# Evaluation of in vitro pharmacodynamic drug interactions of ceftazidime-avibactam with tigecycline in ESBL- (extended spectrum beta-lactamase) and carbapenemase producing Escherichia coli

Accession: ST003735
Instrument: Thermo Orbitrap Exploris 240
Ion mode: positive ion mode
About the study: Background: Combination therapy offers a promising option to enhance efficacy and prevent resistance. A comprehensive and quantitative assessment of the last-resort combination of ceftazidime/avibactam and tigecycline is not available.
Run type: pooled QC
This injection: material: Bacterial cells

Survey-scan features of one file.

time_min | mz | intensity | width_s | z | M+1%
6.72 | 181.097 | 1.3e6 | 10 | - | -
6.72 | 683.372 | 8.5e5 | 9 | - | -
6.72 | 554.337 | 8.2e5 | 11 | - | -
6.72 | 301.206 | 6.9e5 | 8 | - | -
6.72 | 316.198 | 6.0e5 | 7 | - | -
6.73 | 459.209 | 2.8e6 | 6 | 1 | 19
6.73 | 305.113 | 1.5e6 | 5 | - | -
6.73 | 178.086 | 1.3e6 | 6 | - | -
6.73 | 312.167 | 1.2e6 | 7 | - | -
6.73 | 366.127 | 1.2e6 | 5 | - | -
6.73 | 600.335 | 1.0e6 | 9 | 1 | 28
6.75 | 198.124 | 4.8e6 | 11 | - | -
6.75 | 484.288 | 3.4e6 | 6 | 1 | 24
6.75 | 272.161 | 2.9e6 | 6 | 1 | 13
6.75 | 483.170 | 8.9e5 | 4 | - | -
6.75 | 431.250 | 8.2e5 | 7 | - | -
6.77 | 498.275 | 4.3e6 | 9 | - | -
6.80 | 260.160 | 4.5e6 | 6 | 1 | 13
6.80 | 375.224 | 1.3e6 | 6 | - | -
6.80 | 131.081 | 8.8e5 | 6 | - | -
6.80 | 282.142 | 8.4e5 | 6 | - | -
6.81 | 292.165 | 5.7e6 | 7 | 1 | 14
6.81 | 228.145 | 4.3e6 | 7 | 1 | 10
6.81 | 200.114 | 2.9e6 | 6 | - | -
6.81 | 519.253 | 2.8e6 | 13 | 1 | 28
6.81 | 376.190 | 1.6e6 | 6 | - | -
6.81 | 171.113 | 1.2e6 | 6 | - | -
6.81 | 399.109 | 1.1e6 | 13 | - | -
6.81 | 514.172 | 1.1e6 | 12 | - | -
6.81 | 516.218 | 9.7e5 | 4 | - | -
6.81 | 499.278 | 7.3e5 | 10 | - | -
6.83 | 274.176 | 5.8e6 | 6 | 1 | 16
6.83 | 461.260 | 5.0e6 | 5 | 1 | 18
6.83 | 116.087 | 4.8e6 | 6 | - | -
6.83 | 330.202 | 3.2e6 | 6 | - | -
6.83 | 228.417 | 1.4e6 | 16 | - | -
6.83 | 535.227 | 1.3e6 | 14 | - | -
6.83 | 199.144 | 1.1e6 | 6 | - | -
6.83 | 339.166 | 7.3e5 | 6 | - | -
6.83 | 296.158 | 7.1e5 | 6 | - | -
6.83 | 483.242 | 6.0e5 | 6 | - | -
6.84 | 116.067 | 7.5e6 | 6 | 1 | 16
6.84 | 211.105 | 7.3e5 | 10 | - | -
6.84 | 651.371 | 6.5e5 | 8 | - | -
6.86 | 116.054 | 4.2e6 | 11 | - | -
6.86 | 417.234 | 8.7e5 | 9 | - | -
6.87 | 398.169 | 5.8e6 | 6 | 1 | 13
6.87 | 286.212 | 4.3e6 | 7 | 1 | 12
6.87 | 365.179 | 2.6e6 | 8 | - | -
6.87 | 412.190 | 1.5e6 | 5 | - | -
6.87 | 72.080 | 1.5e6 | 6 | - | -
6.87 | 381.153 | 1.3e6 | 7 | - | -
6.87 | 313.133 | 1.2e6 | 7 | - | -
6.87 | 74.078 | 1.0e6 | 14 | - | -
6.87 | 570.324 | 9.8e5 | 7 | - | -
6.87 | 633.381 | 9.0e5 | 6 | - | -
6.87 | 645.417 | 8.6e5 | 6 | - | -
6.87 | 724.384 | 7.2e5 | 5 | - | -
6.87 | 675.392 | 6.2e5 | 8 | - | -
6.89 | 640.355 | 7.2e6 | 5 | 1 | 38
6.89 | 318.145 | 6.2e6 | 8 | 1 | 19
6.89 | 117.067 | 5.2e6 | 15 | - | -
6.89 | 741.400 | 4.6e6 | 6 | 1 | 40
6.89 | 213.160 | 4.5e6 | 5 | - | -
6.89 | 702.402 | 4.1e6 | 6 | 1 | 34
6.89 | 475.276 | 3.0e6 | 6 | 1 | 28
6.89 | 185.165 | 2.0e6 | 6 | - | -
6.89 | 182.081 | 1.4e6 | 6 | - | -
6.89 | 361.210 | 1.2e6 | 5 | - | -
6.89 | 677.350 | 1.2e6 | 5 | - | -
6.89 | 68.049 | 1.1e6 | 11 | - | -
6.89 | 86.095 | 1.0e6 | 6 | - | -
6.89 | 247.129 | 9.5e5 | 5 | - | -
6.89 | 148.060 | 9.4e5 | 6 | - | -
6.89 | 147.113 | 9.4e5 | 9 | - | -
6.89 | 783.412 | 8.2e5 | 4 | - | -
6.89 | 574.345 | 5.9e5 | 6 | - | -
6.89 | 757.373 | 5.9e5 | 4 | - | -
6.90 | 142.086 | 8.8e5 | 12 | - | -
6.92 | 717.402 | 7.3e6 | 4 | 1 | 28
6.92 | 458.192 | 3.7e6 | 6 | 1 | 21
6.92 | 143.118 | 3.1e6 | 11 | - | -
6.92 | 572.329 | 2.8e6 | 8 | 1 | 47
6.92 | 739.384 | 1.9e6 | 4 | - | -
6.92 | 71.062 | 8.3e5 | 13 | - | -
6.92 | 592.355 | 7.4e5 | 6 | - | -
6.92 | 517.298 | 7.1e5 | 4 | - | -
6.92 | 493.266 | 7.0e5 | 6 | - | -
6.93 | 380.179 | 5.1e6 | 5 | 1 | 18
6.93 | 271.129 | 1.5e6 | 6 | - | -
6.93 | 399.235 | 1.5e6 | 5 | - | -
6.93 | 700.387 | 1.3e6 | 4 | - | -
6.93 | 555.313 | 8.8e5 | 14 | - | -
6.93 | 440.214 | 8.4e5 | 4 | - | -
6.93 | 425.180 | 6.0e5 | 17 | - | -
6.93 | 412.219 | 5.8e5 | 8 | - | -
6.95 | 162.112 | 5.3e6 | 3 | - | -
6.95 | 715.386 | 4.7e6 | 4 | 1 | 38
6.95 | 346.197 | 2.5e6 | 6 | - | -
6.95 | 570.312 | 1.7e6 | 4 | - | -
6.95 | 396.153 | 1.5e6 | 4 | - | -
6.95 | 744.413 | 1.4e6 | 6 | 1 | 34
6.95 | 515.282 | 1.1e6 | 3 | - | -
6.97 | 116.075 | 2.4e6 | 7 | - | -
6.97 | 116.037 | 1.2e6 | 6 | - | -
6.97 | 503.271 | 1.0e6 | 5 | - | -
6.97 | 116.104 | 9.9e5 | 4 | - | -
6.97 | 116.080 | 8.5e5 | 14 | - | -
6.97 | 358.209 | 8.0e5 | 4 | - | -
6.98 | 272.160 | 6.2e6 | 6 | - | -
6.98 | 116.088 | 2.6e6 | 4 | - | -
7.00 | 442.197 | 1.7e6 | 6 | - | -
7.00 | 240.134 | 1.4e6 | 9 | - | -
7.00 | 513.237 | 9.4e5 | 6 | - | -
7.00 | 162.107 | 5.9e5 | 4 | - | -
7.01 | 507.245 | 1.9e6 | 14 | 1 | 22
7.01 | 275.124 | 1.9e6 | 5 | - | -
7.01 | 366.177 | 1.8e6 | 7 | - | -
7.01 | 451.218 | 1.1e6 | 5 | - | -
7.03 | 237.087 | 7.4e6 | 9 | 1 | 11
7.03 | 195.088 | 1.8e6 | 12 | - | -
7.03 | 400.219 | 1.7e6 | 9 | 1 | 18
7.03 | 599.339 | 1.2e6 | 11 | - | -
7.03 | 431.250 | 1.1e6 | 7 | - | -
7.04 | 279.137 | 7.4e6 | 7 | 1 | 12
7.04 | 187.108 | 3.3e6 | 21 | - | -
7.04 | 495.245 | 2.3e6 | 5 | 1 | 29
7.04 | 402.213 | 1.9e6 | 7 | 1 | 19
7.04 | 409.206 | 1.8e6 | 13 | 1 | 19
7.04 | 491.253 | 8.9e5 | 7 | - | -
7.04 | 177.102 | 6.3e5 | 6 | - | -
7.06 | 281.161 | 2.4e6 | 8 | 1 | 14
7.07 | 509.260 | 1.3e6 | 5 | 1 | 34
7.07 | 106.050 | 7.1e5 | 9 | - | -
7.07 | 374.192 | 5.9e5 | 7 | - | -
7.09 | 378.169 | 4.0e6 | 5 | 1 | 18
7.09 | 267.134 | 1.2e6 | 7 | - | -
7.09 | 246.145 | 1.1e6 | 6 | - | -
7.09 | 217.118 | 1.1e6 | 16 | 1 | 23
7.09 | 310.176 | 7.1e5 | 10 | - | -
7.09 | 446.190 | 6.8e5 | 5 | - | -
7.09 | 229.143 | 6.2e5 | 8 | - | -
7.10 | 382.197 | 4.0e6 | 8 | 1 | 21
7.10 | 120.065 | 2.3e6 | 78 | - | -
7.10 | 566.293 | 8.8e5 | 8 | 1 | 28
7.10 | 459.256 | 7.3e5 | 6 | - | -
7.10 | 339.166 | 6.8e5 | 6 | - | -
7.10 | 317.182 | 6.0e5 | 8 | - | -
7.10 | 212.139 | 5.8e5 | 7 | - | -
7.12 | 302.182 | 8.3e5 | 6 | - | -
7.12 | 417.180 | 8.1e5 | 6 | - | -
7.12 | 470.261 | 7.6e5 | 6 | 1 | 23
7.13 | 90.055 | 2.7e6 | 13 | - | -
7.13 | 104.053 | 2.0e6 | 7 | - | -
7.15 | 272.197 | 6.0e6 | 6 | 1 | 13
7.15 | 399.235 | 5.5e6 | 6 | 1 | 19
7.15 | 358.161 | 2.1e6 | 5 | - | -
7.15 | 496.287 | 2.0e6 | 8 | 1 | 23
7.15 | 477.237 | 9.1e5 | 9 | - | -
7.15 | 173.092 | 7.5e5 | 8 | - | -
7.17 | 371.229 | 2.0e6 | 5 | 1 | 20
7.17 | 463.216 | 1.6e6 | 8 | 1 | 23
7.17 | 313.122 | 1.4e6 | 7 | - | -
7.17 | 489.255 | 1.1e6 | 19 | 1 | 22
7.17 | 356.145 | 1.1e6 | 7 | - | -
7.18 | 513.282 | 3.9e6 | 9 | - | -
7.18 | 230.092 | 1.1e6 | 12 | 1 | 19
7.18 | 116.054 | 6.3e5 | 14 | - | -
7.20 | 143.118 | 3.4e6 | 6 | - | -
7.20 | 523.239 | 1.4e6 | 5 | 1 | 24
7.20 | 171.113 | 1.4e6 | 6 | - | -
7.20 | 321.169 | 1.0e6 | 7 | - | -
7.21 | 301.116 | 9.6e5 | 6 | - | -
7.21 | 60.044 | 7.5e5 | 5 | - | -
7.21 | 189.117 | 6.2e5 | 7 | - | -
7.23 | 557.260 | 5.1e6 | 6 | 1 | 31
7.23 | 70.064 | 3.4e6 | 6 | - | -
7.23 | 280.131 | 2.3e6 | 6 | - | -
7.23 | 220.131 | 1.5e6 | 9 | - | -
7.23 | 514.286 | 1.1e6 | 12 | 1 | 19
7.23 | 69.784 | 8.3e5 | 5 | - | -
7.23 | 622.308 | 7.9e5 | 5 | - | -
7.23 | 60.043 | 7.2e5 | 9 | - | -
7.24 | 219.127 | 1.3e6 | 10 | - | -
7.24 | 568.297 | 1.1e6 | 6 | 1 | 26
7.24 | 607.308 | 9.6e5 | 6 | - | -
7.26 | 344.193 | 5.8e5 | 6 | - | -
7.27 | 329.182 | 5.8e6 | 6 | 1 | 14
7.27 | 447.245 | 5.0e6 | 6 | 1 | 17
7.27 | 571.417 | 3.3e6 | 7 | 1 | 33
7.27 | 692.361 | 2.5e6 | 5 | 1 | 41
7.27 | 71.068 | 1.1e6 | 14 | - | -
7.27 | 69.070 | 8.9e5 | 4 | - | -
7.27 | 350.174 | 6.3e5 | 6 | - | -
7.29 | 214.127 | 4.5e6 | 27 | 1 | 6
7.29 | 260.160 | 1.7e6 | 5 | - | -
7.29 | 527.282 | 1.3e6 | 23 | - | -
7.29 | 302.171 | 1.3e6 | 20 | 1 | 18
7.29 | 276.134 | 7.8e5 | 5 | - | -
7.29 | 158.081 | 6.0e5 | 9 | - | -
7.31 | 626.350 | 3.4e6 | 6 | 1 | 34
7.31 | 251.114 | 1.7e6 | 6 | - | -
7.31 | 357.213 | 1.5e6 | 14 | - | -
7.31 | 400.219 | 1.3e6 | 6 | 1 | 22
7.31 | 219.141 | 1.1e6 | 6 | - | -
7.31 | 305.113 | 1.1e6 | 5 | - | -
7.31 | 285.101 | 1.1e6 | 9 | - | -
7.32 | 272.197 | 4.3e6 | 6 | 1 | 17
7.32 | 452.190 | 3.5e6 | 6 | 1 | 25
7.32 | 404.227 | 2.0e6 | 5 | 1 | 16
7.32 | 613.366 | 1.9e6 | 5 | 1 | 33
7.32 | 795.471 | 1.1e6 | 6 | 1 | 30
7.32 | 594.360 | 8.4e5 | 6 | 1 | 38
7.32 | 383.241 | 8.1e5 | 9 | - | -
7.32 | 360.154 | 7.5e5 | 6 | - | -
7.32 | 291.155 | 7.0e5 | 6 | - | -
7.32 | 420.201 | 7.0e5 | 4 | - | -
7.32 | 685.423 | 6.9e5 | 4 | - | -
7.32 | 60.044 | 6.2e5 | 18 | - | -
7.32 | 358.208 | 6.1e5 | 6 | - | -
7.34 | 338.171 | 2.7e6 | 6 | 1 | 17
7.34 | 428.214 | 1.5e6 | 6 | 1 | 24
7.34 | 303.203 | 8.7e5 | 6 | - | -
7.34 | 498.138 | 8.4e5 | 5 | - | -
7.35 | 410.203 | 1.6e6 | 6 | 1 | 20
7.35 | 173.092 | 1.1e6 | 6 | - | -
7.35 | 385.219 | 9.5e5 | 6 | - | -
7.35 | 468.281 | 9.0e5 | 15 | 1 | 22
7.35 | 373.208 | 7.5e5 | 9 | - | -
7.35 | 274.176 | 6.6e5 | 10 | - | -
7.37 | 283.126 | 2.3e6 | 7 | 1 | 15
7.37 | 331.209 | 9.7e5 | 6 | - | -
7.37 | 175.090 | 9.5e5 | 5 | - | -
7.37 | 123.084 | 6.6e5 | 65 | - | -
7.37 | 521.282 | 6.0e5 | 5 | - | -
7.38 | 330.060 | 2.6e6 | 5 | 1 | 13
7.38 | 409.172 | 2.4e6 | 11 | - | -
7.38 | 225.123 | 9.3e5 | 9 | - | -
7.38 | 353.182 | 5.8e5 | 9 | - | -
7.40 | 197.128 | 2.9e6 | 7 | - | -
7.40 | 404.179 | 1.4e6 | 6 | 1 | 23
7.40 | 475.239 | 1.1e6 | 6 | - | -
7.40 | 500.355 | 9.0e5 | 6 | 1 | 20
7.40 | 461.260 | 7.5e5 | 10 | - | -
7.40 | 499.214 | 6.5e5 | 5 | - | -
7.40 | 594.312 | 6.5e5 | 5 | - | -
7.40 | 347.171 | 5.9e5 | 6 | - | -
7.41 | 471.256 | 2.9e6 | 13 | 1 | 22
7.41 | 401.287 | 2.6e6 | 6 | 1 | 21
7.41 | 526.323 | 2.1e6 | 11 | 1 | 29
7.41 | 371.229 | 1.9e6 | 6 | 1 | 22
7.41 | 493.238 | 1.2e6 | 6 | 1 | 21
7.41 | 454.302 | 1.1e6 | 11 | 1 | 28
7.41 | 612.334 | 9.3e5 | 22 | - | -
7.41 | 242.150 | 9.1e5 | 6 | - | -
7.41 | 387.140 | 7.8e5 | 5 | - | -
7.41 | 373.281 | 7.4e5 | 21 | - | -
7.41 | 506.333 | 7.0e5 | 5 | - | -
7.43 | 460.313 | 5.1e6 | 6 | 1 | 25
7.43 | 440.214 | 1.7e6 | 6 | 1 | 17
7.43 | 502.287 | 1.0e6 | 4 | - | -
7.43 | 313.121 | 8.9e5 | 7 | 1 | 21
7.43 | 154.086 | 8.5e5 | 18 | - | -
7.43 | 452.213 | 6.2e5 | 6 | - | -
7.44 | 312.153 | 3.3e6 | 5 | 1 | 10
7.44 | 509.212 | 2.9e6 | 5 | 1 | 26
7.44 | 299.100 | 2.0e6 | 5 | - | -
7.44 | 489.303 | 1.8e6 | 4 | - | -
7.44 | 143.081 | 1.3e6 | 7 | - | -
7.44 | 219.127 | 8.2e5 | 8 | - | -
7.46 | 201.123 | 6.9e6 | 7 | - | -
7.46 | 581.329 | 2.9e6 | 5 | 1 | 27
7.46 | 452.190 | 2.8e6 | 6 | 1 | 17
7.46 | 376.127 | 2.2e6 | 4 | 1 | 23
7.46 | 400.208 | 1.6e6 | 7 | 1 | 26
7.46 | 271.153 | 9.3e5 | 5 | - | -
7.46 | 241.116 | 8.7e5 | 6 | - | -
7.46 | 291.074 | 7.2e5 | 4 | - | -
7.46 | 396.164 | 7.2e5 | 5 | - | -
7.46 | 565.238 | 7.0e5 | 4 | - | -
7.46 | 438.175 | 6.8e5 | 4 | - | -
7.46 | 650.290 | 6.6e5 | 5 | - | -
7.47 | 183.113 | 5.4e6 | 6 | 1 | 11
7.47 | 366.082 | 2.8e6 | 3 | - | -
7.47 | 74.060 | 2.1e6 | 6 | - | -
7.47 | 275.139 | 8.2e5 | 5 | - | -
7.47 | 507.211 | 6.2e5 | 4 | 1 | 38
7.49 | 513.172 | 5.1e6 | 4 | 1 | 16
7.49 | 346.197 | 2.3e6 | 6 | 1 | 19
7.49 | 265.035 | 1.6e6 | 4 | - | -
7.49 | 483.161 | 1.4e6 | 4 | - | -
7.49 | 62.060 | 8.2e5 | 5 | - | -
7.49 | 293.163 | 6.5e5 | 5 | - | -
7.49 | 535.154 | 6.2e5 | 4 | - | -
7.51 | 345.144 | 7.7e6 | 6 | 1 | 21
7.51 | 295.045 | 7.2e6 | 5 | 1 | 10
7.51 | 521.117 | 1.8e6 | 4 | - | -
7.51 | 182.083 | 1.3e6 | 11 | - | -
7.51 | 514.075 | 8.8e5 | 4 | - | -
7.51 | 714.191 | 6.5e5 | 4 | - | -
7.52 | 136.076 | 7.2e6 | 10 | 1 | 7
7.52 | 147.044 | 1.9e6 | 11 | 1 | 13
7.52 | 123.044 | 1.8e6 | 11 | - | -
7.52 | 433.219 | 1.5e6 | 6 | 1 | 17
7.52 | 119.049 | 1.0e6 | 12 | - | -
7.52 | 490.146 | 7.7e5 | 7 | - | -
7.54 | 183.084 | 7.0e6 | 12 | 1 | 5
7.54 | 420.153 | 4.9e6 | 6 | 1 | 18
7.54 | 323.057 | 3.4e6 | 6 | 1 | 15
7.54 | 188.101 | 2.9e6 | 11 | 1 | 5
7.54 | 333.084 | 2.7e6 | 5 | 1 | 15
7.54 | 440.166 | 2.3e6 | 5 | 1 | 19
7.54 | 284.101 | 1.3e6 | 5 | - | -
7.54 | 210.064 | 1.2e6 | 4 | - | -
7.54 | 371.040 | 7.3e5 | 5 | - | -
7.54 | 171.075 | 6.7e5 | 10 | - | -
7.55 | 335.004 | 5.2e6 | 6 | 1 | 12
7.55 | 382.137 | 4.4e6 | 5 | 1 | 14
7.55 | 259.092 | 3.0e6 | 6 | 1 | 12
7.55 | 555.133 | 1.6e6 | 5 | 1 | 25
7.55 | 517.177 | 1.1e6 | 5 | 1 | 22
7.55 | 458.109 | 1.1e6 | 6 | 1 | 19
7.55 | 593.089 | 8.6e5 | 5 | 1 | 22
7.55 | 297.048 | 8.1e5 | 5 | - | -
7.55 | 420.093 | 8.0e5 | 6 | - | -
7.57 | 372.960 | 1.9e6 | 5 | 1 | 10
7.58 | 87.044 | 1.3e6 | 6 | - | -
7.58 | 86.060 | 9.8e5 | 6 | - | -
7.60 | 104.071 | 4.6e6 | 12 | 1 | 4
7.60 | 122.924 | 9.4e5 | 7 | - | -
7.60 | 379.007 | 6.8e5 | 6 | - | -
7.61 | 407.265 | 6.9e6 | 6 | 1 | 23
7.61 | 281.101 | 5.0e6 | 5 | 1 | 10
7.61 | 239.154 | 2.1e6 | 4 | 1 | 21
7.61 | 570.324 | 1.9e6 | 6 | 1 | 31
7.61 | 400.201 | 1.7e6 | 4 | - | -
7.61 | 445.221 | 1.5e6 | 5 | 1 | 23
7.61 | 473.227 | 1.1e6 | 5 | 1 | 33
7.61 | 247.129 | 9.6e5 | 4 | - | -
7.61 | 439.243 | 7.8e5 | 5 | 1 | 24
7.61 | 329.030 | 6.2e5 | 7 | 1 | 12
7.63 | 292.117 | 2.7e6 | 4 | - | -
7.63 | 265.035 | 1.6e6 | 5 | - | -
7.63 | 164.092 | 1.3e6 | 4 | - | -
7.63 | 304.117 | 9.1e5 | 3 | - | -
7.63 | 254.161 | 8.9e5 | 4 | - | -
7.63 | 146.081 | 7.5e5 | 4 | - | -
7.66 | 242.150 | 7.2e6 | 6 | 1 | 11
7.66 | 433.219 | 9.3e5 | 6 | - | -
7.66 | 338.171 | 6.7e5 | 6 | - | -
7.67 | 313.163 | 1.1e6 | 4 | - | -
7.67 | 411.237 | 9.3e5 | 6 | - | -
7.67 | 244.213 | 8.2e5 | 6 | - | -
7.67 | 225.171 | 6.4e5 | 4 | - | -
7.69 | 275.208 | 6.2e6 | 22 | 1 | 13
7.69 | 233.149 | 5.5e6 | 7 | 1 | 11
7.69 | 509.212 | 2.4e6 | 4 | 1 | 23
7.69 | 404.169 | 1.4e6 | 5 | 1 | 15
7.69 | 592.248 | 1.3e6 | 5 | 1 | 28
7.69 | 284.100 | 6.1e5 | 4 | - | -
7.69 | 521.248 | 5.8e5 | 4 | - | -
7.71 | 366.213 | 7.8e6 | 10 | 1 | 18
7.71 | 289.062 | 4.4e6 | 4 | 1 | 8
7.71 | 420.153 | 3.3e6 | 5 | 1 | 14
7.71 | 454.302 | 2.4e6 | 14 | 1 | 26
7.71 | 303.202 | 2.0e6 | 6 | 1 | 15
7.71 | 328.127 | 1.2e6 | 6 | 1 | 13
7.71 | 471.256 | 9.2e5 | 7 | 1 | 19
7.71 | 74.060 | 8.6e5 | 6 | - | -
7.71 | 116.068 | 7.8e5 | 15 | - | -
7.71 | 273.088 | 7.4e5 | 5 | - | -
7.71 | 371.229 | 6.8e5 | 6 | - | -
7.71 | 226.118 | 5.8e5 | 6 | - | -
7.71 | 106.050 | 5.8e5 | 10 | - | -
7.72 | 571.265 | 1.6e6 | 6 | 1 | 29
7.72 | 500.355 | 1.4e6 | 6 | 1 | 24
7.72 | 427.255 | 1.2e6 | 6 | 1 | 24
7.74 | 447.245 | 1.3e6 | 6 | 1 | 18
7.74 | 373.208 | 7.3e5 | 7 | - | -
7.74 | 589.366 | 6.7e5 | 7 | 1 | 23
7.75 | 225.098 | 6.2e6 | 6 | 1 | 11
7.75 | 290.171 | 2.3e6 | 6 | 1 | 11
7.75 | 143.081 | 1.2e6 | 11 | - | -
7.75 | 74.060 | 9.3e5 | 6 | - | -
7.77 | 173.128 | 3.0e6 | 6 | - | -
7.77 | 201.123 | 2.1e6 | 7 | 1 | 10
7.77 | 215.127 | 1.1e6 | 5 | - | -
7.77 | 740.393 | 5.9e5 | 10 | 1 | 39
7.78 | 199.108 | 1.8e6 | 6 | 1 | 11
7.78 | 554.293 | 1.6e6 | 10 | 1 | 24
7.78 | 555.386 | 1.5e6 | 12 | 1 | 35
7.78 | 277.085 | 1.4e6 | 6 | 1 | 10
7.78 | 173.092 | 1.2e6 | 6 | - | -
7.78 | 300.203 | 1.1e6 | 7 | 1 | 20
7.80 | 272.197 | 2.7e6 | 10 | 1 | 15
7.80 | 400.208 | 1.3e6 | 8 | 1 | 24
7.80 | 259.153 | 1.2e6 | 5 | - | -
7.81 | 452.190 | 1.3e6 | 6 | - | -
7.81 | 721.387 | 6.4e5 | 15 | 1 | 46
7.83 | 246.145 | 1.6e6 | 6 | - | -
